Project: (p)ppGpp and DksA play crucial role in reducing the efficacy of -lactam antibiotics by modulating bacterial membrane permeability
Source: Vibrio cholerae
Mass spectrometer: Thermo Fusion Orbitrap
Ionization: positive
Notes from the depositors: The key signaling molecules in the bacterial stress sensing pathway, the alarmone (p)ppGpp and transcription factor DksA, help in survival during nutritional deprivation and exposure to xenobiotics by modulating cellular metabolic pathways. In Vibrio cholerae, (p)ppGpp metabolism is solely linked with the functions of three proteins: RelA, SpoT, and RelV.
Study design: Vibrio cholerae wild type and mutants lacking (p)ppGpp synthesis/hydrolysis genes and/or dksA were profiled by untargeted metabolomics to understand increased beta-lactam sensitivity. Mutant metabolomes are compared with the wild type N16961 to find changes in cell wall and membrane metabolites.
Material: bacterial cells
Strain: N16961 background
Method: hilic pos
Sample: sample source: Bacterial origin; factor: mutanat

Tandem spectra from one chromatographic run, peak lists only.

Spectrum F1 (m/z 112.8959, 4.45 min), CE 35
mz <- c(52.6472, 54.8058, 67.3508, 86.5194, 112.8960)
intensity <- c(30, 37, 30, 35, 100)

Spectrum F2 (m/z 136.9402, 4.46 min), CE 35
mz <- c(79.0966, 81.0702, 83.8956, 119.0357)
intensity <- c(38, 53, 38, 100)

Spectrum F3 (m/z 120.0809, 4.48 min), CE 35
mz <- c(91.0544, 95.0497, 103.0547, 120.0814)
intensity <- c(28, 31, 95, 100)

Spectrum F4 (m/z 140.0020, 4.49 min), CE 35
mz <- c(56.4115, 58.1457, 64.0266, 66.5136, 66.8503, 67.0689, 69.0338, 84.3277, 131.2460)
intensity <- c(45, 47, 47, 51, 50, 48, 100, 51, 47)

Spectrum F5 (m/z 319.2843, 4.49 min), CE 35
mz <- c(59.0494, 72.0676, 74.9367, 97.8589, 112.8963, 197.1912, 251.0724, 276.7482)
intensity <- c(14, 12, 15, 11, 100, 14, 12, 13)

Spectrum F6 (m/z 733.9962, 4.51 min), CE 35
mz <- c(95.9994, 112.8962, 248.7232, 679.0099)
intensity <- c(42, 100, 40, 54)

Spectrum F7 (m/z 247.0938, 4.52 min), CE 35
mz <- c(90.0624, 97.8637, 102.0143, 112.8962, 114.8935, 136.0623, 182.1105, 193.0119, 225.1948, 247.0946)
intensity <- c(5, 5, 5, 33, 24, 100, 5, 6, 5, 12)

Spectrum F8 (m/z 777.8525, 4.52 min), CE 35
mz <- c(84.9087, 112.8965, 184.9729, 196.9473, 211.9979, 239.8341, 455.7714, 700.4123)
intensity <- c(90, 87, 80, 93, 91, 80, 85, 100)

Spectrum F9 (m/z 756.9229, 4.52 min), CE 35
mz <- c(63.9976, 93.9302, 112.8962, 146.9524, 198.9975, 262.7080, 385.0317, 421.2233, 612.4645, 750.2972)
intensity <- c(31, 31, 100, 32, 27, 28, 38, 36, 35, 32)

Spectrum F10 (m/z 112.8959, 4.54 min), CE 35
mz <- c(65.0271, 82.9923, 112.8962)
intensity <- c(25, 26, 100)

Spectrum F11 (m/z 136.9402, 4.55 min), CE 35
mz <- c(81.0704, 119.0357)
intensity <- c(70, 100)

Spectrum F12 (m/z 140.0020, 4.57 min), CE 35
mz <- c(51.4516, 52.3123, 55.0099, 57.7440, 62.5341, 65.6475, 68.2024, 69.0339, 72.0660, 74.7896, 81.4740, 83.8386, 126.4629)
intensity <- c(64, 59, 63, 55, 60, 60, 61, 100, 60, 73, 60, 62, 66)
